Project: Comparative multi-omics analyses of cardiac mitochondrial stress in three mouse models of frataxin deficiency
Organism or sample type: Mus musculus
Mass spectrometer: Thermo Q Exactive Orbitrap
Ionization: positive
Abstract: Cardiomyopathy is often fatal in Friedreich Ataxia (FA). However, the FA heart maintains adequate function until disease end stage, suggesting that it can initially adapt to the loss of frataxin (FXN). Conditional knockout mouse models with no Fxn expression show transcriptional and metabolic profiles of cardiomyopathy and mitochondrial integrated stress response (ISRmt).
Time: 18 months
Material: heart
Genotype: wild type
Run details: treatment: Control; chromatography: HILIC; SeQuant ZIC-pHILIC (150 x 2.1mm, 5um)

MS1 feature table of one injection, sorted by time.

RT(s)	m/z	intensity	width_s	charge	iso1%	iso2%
1077	110.060	4.6e4	275	-	-	-
1077	250.051	4.3e4	82	-	-	-
1077	307.018	4.1e4	94	-	-	-
1077	211.096	4.1e4	316	-	-	-
1078	204.045	1.1e5	117	-	-	-
1078	198.001	6.7e4	149	-	-	-
1081	247.004	7.1e4	77	-	-	-
1081	329.005	4.4e4	197	-	-	-
1083	206.077	4.1e5	10	-	-	-
1083	225.072	1.7e5	8	-	-	-
1083	183.061	1.4e5	11	-	-	-
1083	167.048	1.3e5	16	-	-	-
1083	206.027	8.7e4	10	-	-	-
1083	208.075	5.7e4	10	-	-	-
1083	166.054	3.7e4	15	-	-	-
1084	222.055	1.7e5	12	1	8	-
1084	98.071	1.6e5	15	-	-	-
1084	166.052	8.7e4	14	1	10	-
1084	99.079	4.0e4	12	-	-	-
1084	207.078	3.8e4	8	-	-	-
1084	222.005	3.7e4	10	-	-	-
1084	202.056	3.5e4	32	-	-	-
1085	241.049	7.1e4	15	-	-	-
1085	266.088	5.4e4	21	-	-	-
1085	181.014	4.0e4	10	-	-	-
1085	199.039	3.7e4	16	-	-	-
1087	246.109	1.0e5	21	-	-	-
1087	137.082	2.9e4	16	-	-	-
1088	153.077	4.2e4	21	-	-	-
1089	175.001	3.3e4	26	-	-	-
1091	156.005	4.5e4	26	-	-	-
1092	162.907	3.0e4	21	-	-	-
1096	175.119	1.2e5	32	-	-	-
1096	169.986	3.5e4	37	-	-	-
1103	304.248	8.3e4	42	-	-	-
1103	370.052	3.8e4	34	-	-	-
1103	327.008	3.8e4	308	-	-	-
1103	182.009	3.3e4	37	-	-	-
1103	463.146	3.1e4	34	-	-	-
1105	180.159	1.2e5	320	-	-	-
1105	279.159	3.0e4	34	-	-	-
1107	391.284	3.3e5	46	1	24	-
1107	227.925	5.0e4	21	-	-	-
1107	192.944	3.6e4	19	-	-	-
1109	107.967	1.3e5	23	-	-	-
1109	170.096	6.2e4	39	1	18	-
1109	287.221	3.0e4	34	-	-	-
1109	131.053	2.7e4	30	-	-	-
1110	233.914	1.2e5	7	-	-	-
1110	235.913	1.0e5	7	-	-	-
1110	130.966	9.1e4	11	-	-	-
1110	121.966	4.5e4	19	-	-	-
1110	132.965	3.8e4	10	-	-	-
1110	103.955	3.6e4	19	-	-	-
1110	246.055	3.2e4	18	-	-	-
1110	152.948	3.1e4	18	-	-	-
1111	239.139	8.5e4	29	1	16	-
1111	262.907	5.0e4	23	-	-	-
1113	454.869	4.3e4	19	-	-	-
1113	432.887	4.1e4	16	-	-	-
1113	273.960	3.5e4	18	-	-	-
1113	215.016	3.4e4	18	-	-	-
1113	311.945	3.2e4	16	-	-	-
1113	373.321	3.2e4	39	-	-	-
1113	274.944	3.1e4	16	-	-	-
1114	388.342	3.6e5	124	1	27	-
1114	142.948	3.3e5	26	-	-	-
1114	227.060	3.1e5	27	1	9	-
1114	203.060	2.0e5	26	1	7	-
1114	204.045	1.7e5	22	-	-	-
1114	164.930	1.5e5	27	-	-	-
1114	198.001	1.1e5	25	-	-	-
1114	428.036	1.0e5	23	-	-	-
1114	222.001	9.2e4	23	-	-	-
1114	275.978	6.4e4	22	-	-	-
1114	240.011	5.5e4	26	-	-	-
1114	216.011	5.4e4	26	-	-	-
1114	374.903	5.1e4	16	-	-	-
1114	187.029	5.1e4	14	-	-	-
1114	351.937	4.8e4	18	-	-	-
1114	180.045	4.5e4	25	-	-	-
1114	508.003	4.5e4	18	-	-	-
1114	298.944	4.4e4	18	-	-	-
1114	375.937	3.8e4	16	-	-	-
1114	346.982	3.5e4	18	-	-	-
1114	536.165	3.5e4	63	-	-	-
1114	233.967	3.4e4	18	-	-	-
1114	293.988	3.3e4	18	-	-	-
1114	450.018	3.1e4	19	-	-	-
1114	185.050	3.0e4	18	-	-	-
1114	220.966	2.9e4	23	-	-	-
1114	297.960	2.8e4	19	-	-	-
1114	250.994	2.8e4	21	-	-	-
1114	296.926	2.7e4	15	-	-	-
1114	331.944	2.7e4	15	-	-	-
1114	261.121	2.6e4	23	-	-	-
1116	159.157	1.1e5	67	-	-	-
1121	173.985	4.0e5	10	-	-	-
1121	187.004	6.3e4	9	-	-	-
1121	202.004	5.0e4	9	-	-	-
1121	215.011	4.2e4	9	-	-	-
1121	216.019	4.1e4	9	-	-	-
1121	234.956	2.8e4	7	-	-	-
1122	125.084	8.5e4	7	-	-	-
1122	146.961	4.1e4	7	-	-	-
1123	154.990	1.0e5	13	-	-	-
1126	195.005	9.7e4	10	-	-	-
1126	199.975	5.1e4	10	-	-	-
1126	254.124	3.8e4	9	-	-	-
1126	192.074	3.7e4	11	-	-	-
1126	151.087	3.5e4	13	-	-	-
1127	124.024	4.2e5	9	-	-	-
1127	175.001	4.2e5	8	-	-	-
1127	159.970	4.0e5	14	-	-	-
1127	142.035	4.0e5	14	1	10	13
1127	175.985	3.5e5	8	-	-	-
1127	154.061	2.9e5	11	-	-	-
1127	115.964	2.5e5	6	-	-	-
1127	167.042	2.3e5	23	-	-	-
1127	184.045	2.1e5	19	-	-	-
1127	200.023	1.9e5	9	-	-	-
1127	156.990	1.8e5	15	-	-	-
1127	113.964	1.6e5	12	-	-	-
1127	176.996	1.6e5	8	-	-	-
1127	214.987	1.5e5	12	-	-	-
1127	158.012	1.4e5	14	-	-	-
1127	177.980	1.4e5	8	-	-	-
1127	98.975	1.3e5	18	-	-	-
1127	172.988	1.3e5	13	-	-	-
1127	202.994	1.2e5	6	-	-	-
1127	201.975	1.1e5	8	-	-	-
1127	153.979	9.2e4	13	-	-	-
1127	99.075	9.1e4	32	-	-	-
1127	133.974	8.2e4	6	-	-	-
1127	117.959	8.2e4	15	-	-	-
1127	199.999	8.0e4	8	-	-	-
1127	115.069	8.0e4	24	-	-	-
1127	217.011	6.8e4	6	-	-	-
1127	112.967	6.7e4	22	-	-	-
1127	158.986	6.1e4	19	-	-	-
1127	161.967	5.9e4	18	-	-	-
1127	136.067	5.3e4	6	-	-	-
1127	154.059	4.2e4	13	-	-	-
1127	103.058	3.7e4	13	-	-	-
1127	173.021	3.5e4	13	-	-	-
1129	104.992	1.6e5	32	-	-	-
1129	88.050	1.5e5	30	-	-	-
1129	92.070	5.6e4	24	-	-	-
1129	135.053	4.7e4	8	-	-	-
1129	100.058	4.4e4	14	-	-	-
1130	267.172	6.1e4	13	-	-	-
1131	124.082	6.7e4	12	-	-	-
1131	104.107	4.5e4	26	-	-	-
1134	190.072	5.9e4	32	-	-	-
1134	92.034	4.5e4	25	-	-	-
1135	145.097	3.0e5	29	-	-	-
1135	99.079	2.8e5	6	-	-	-
1135	126.102	2.4e5	30	-	-	-
1135	100.063	2.3e5	8	-	-	-
1135	128.118	2.0e5	19	-	-	-
1135	125.032	1.8e5	19	-	-	-
1135	82.052	1.6e5	5	-	-	-
1135	104.034	1.6e5	23	-	-	-
1135	140.032	1.4e5	15	-	-	-
1135	81.045	1.2e5	21	-	-	-
1135	139.988	1.2e5	18	-	-	-
1135	120.065	1.0e5	21	-	-	-
1135	158.996	8.3e4	15	-	-	-
1135	170.056	8.0e4	18	-	-	-
1135	182.067	8.0e4	18	-	-	-
1135	117.102	6.7e4	19	-	-	-
1135	162.076	5.7e4	38	-	-	-
1135	236.064	5.7e4	18	-	-	-
1135	153.063	5.4e4	10	-	-	-
1135	125.025	4.8e4	22	-	-	-
1135	143.064	4.8e4	30	-	-	-
1135	209.064	4.4e4	11	-	-	-
1135	202.000	4.0e4	6	-	-	-
1135	147.040	3.6e4	6	-	-	-
1136	134.045	1.1e5	19	-	-	-
1136	148.004	6.2e4	8	-	-	-
1136	107.070	4.9e4	67	-	-	-
1136	107.060	3.5e4	19	-	-	-
1136	142.069	3.5e4	17	-	-	-
1137	87.092	2.1e5	15	-	-	-
1139	151.024	7.4e4	29	-	-	-
1139	173.006	7.2e4	22	-	-	-
1139	168.050	5.9e4	29	-	-	-
1143	282.083	5.0e4	23	-	-	-
1143	157.022	4.9e4	18	-	-	-
1144	118.050	4.6e5	5	-	-	-
1144	159.076	4.6e5	5	-	-	-
1144	158.092	4.5e5	5	-	-	-
1144	84.056	4.5e5	23	-	-	-
1144	167.093	4.5e5	11	-	-	-
1144	118.061	4.4e5	11	-	-	-
1144	112.050	4.3e5	5	-	-	-
1144	104.070	4.3e5	11	-	-	-
1144	119.081	4.2e5	11	-	-	-
1144	127.086	4.1e5	11	-	-	-
